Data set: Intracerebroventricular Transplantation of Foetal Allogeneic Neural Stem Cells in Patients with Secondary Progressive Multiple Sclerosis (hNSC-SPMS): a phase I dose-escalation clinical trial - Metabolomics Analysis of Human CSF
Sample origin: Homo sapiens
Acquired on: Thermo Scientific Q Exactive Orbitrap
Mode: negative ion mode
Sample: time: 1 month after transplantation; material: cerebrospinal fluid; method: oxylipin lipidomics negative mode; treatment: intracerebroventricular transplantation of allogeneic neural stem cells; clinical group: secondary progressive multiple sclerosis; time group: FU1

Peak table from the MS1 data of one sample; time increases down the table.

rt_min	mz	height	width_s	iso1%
4.48	226.986	2.2e5	3	-
4.48	434.144	2.0e5	2	-
4.48	346.031	1.9e5	3	-
4.48	376.042	1.7e5	8	-
4.48	389.280	1.4e5	2	-
4.48	501.051	9.9e4	3	-
4.48	257.176	7.0e4	3	-
4.48	653.088	6.1e4	2	-
4.48	565.018	5.5e4	3	-
4.48	201.037	5.2e4	5	-
4.48	491.107	5.2e4	3	-
4.48	458.050	5.1e4	2	-
4.48	183.011	3.7e4	6	-
4.48	477.093	1.9e5	3	-
4.48	583.432	1.2e5	4	-
4.48	417.071	1.1e5	3	-
4.48	615.354	9.2e4	2	-
4.48	703.252	9.2e4	3	-
4.48	525.038	8.1e4	3	-
4.48	453.072	7.5e4	2	-
4.48	443.012	7.0e4	4	-
4.48	473.029	6.9e4	2	-
4.48	380.159	6.8e4	7	-
4.48	454.068	4.9e4	2	-
4.48	102.779	4.5e4	2	-
4.48	489.000	4.1e4	3	-
4.48	162.019	3.8e4	2	-
4.48	227.165	3.5e4	19	-
4.49	730.179	4.9e4	20	-
4.49	503.050	4.4e4	2	-
4.49	241.181	4.1e4	1	-
4.49	351.971	3.7e4	2	-
4.49	523.062	1.7e5	3	40
4.49	432.033	5.1e4	2	-
4.49	145.049	4.7e4	23	-
4.49	434.011	4.3e4	3	-
4.50	313.238	5.5e4	3	-
4.50	372.066	3.9e4	19	-
4.50	359.011	3.6e4	2	-
4.50	250.145	2.3e4	3	-
4.50	397.226	2.7e5	2	25
4.50	451.023	8.8e4	2	35
4.50	529.306	4.7e4	2	-
4.50	201.113	2.3e4	18	-
4.50	113.988	2.1e4	2	-
4.51	421.227	2.5e5	2	26
4.51	441.252	1.3e5	2	33
4.51	485.279	7.9e4	2	-
4.51	409.273	6.5e4	2	-
4.51	316.075	4.5e4	13	-
4.51	613.338	3.4e4	1	-
4.51	128.034	3.0e4	13	-
4.51	127.086	2.9e4	19	-
4.51	169.034	2.4e4	4	-
4.51	465.214	2.3e4	2	-
4.52	447.064	2.8e5	5	39
4.52	729.480	3.5e4	2	-
4.52	479.019	3.0e4	3	-
4.52	157.097	3.0e4	19	-
4.52	124.039	2.7e4	18	-
4.52	163.087	2.1e4	18	-
4.52	136.050	2.1e4	18	-
4.52	161.045	2.0e4	17	-
4.52	409.022	1.1e5	5	28
4.52	423.044	4.9e4	2	-
4.52	463.078	4.7e4	2	-
4.52	313.043	3.9e4	2	-
4.52	169.097	3.0e4	19	-
4.53	256.236	2.2e4	18	-
4.53	271.228	6.9e4	4	-
4.53	199.133	5.0e4	23	-
4.53	588.331	2.2e4	2	-
4.54	327.094	3.9e4	3	-
4.54	160.892	3.9e4	19	-
4.54	216.124	3.3e4	18	-
4.54	138.055	3.3e4	18	-
4.54	125.034	2.7e4	18	-
4.54	158.892	2.3e4	18	-
4.55	291.200	1.2e5	6	17
4.55	345.132	6.0e4	2	-
4.55	166.086	3.5e4	19	-
4.55	249.978	2.7e4	17	-
4.55	153.102	2.6e4	18	-
4.55	619.289	2.6e4	2	-
4.55	118.926	2.5e4	18	-
4.55	148.820	2.2e4	4	-
4.55	105.044	2.0e4	17	-
4.55	341.270	6.1e4	3	-
4.55	789.423	2.7e4	3	-
4.56	213.149	5.8e4	19	-
4.56	612.331	2.8e4	2	-
4.56	167.082	2.5e4	19	-
4.56	168.102	2.4e4	19	-
4.56	123.055	5.5e4	24	-
4.56	485.020	3.8e4	2	-
4.56	173.117	3.4e4	19	-
4.56	242.943	2.2e4	18	-
4.56	487.018	2.1e4	2	-
4.57	149.071	3.8e4	19	-
4.57	179.056	3.4e4	2	-
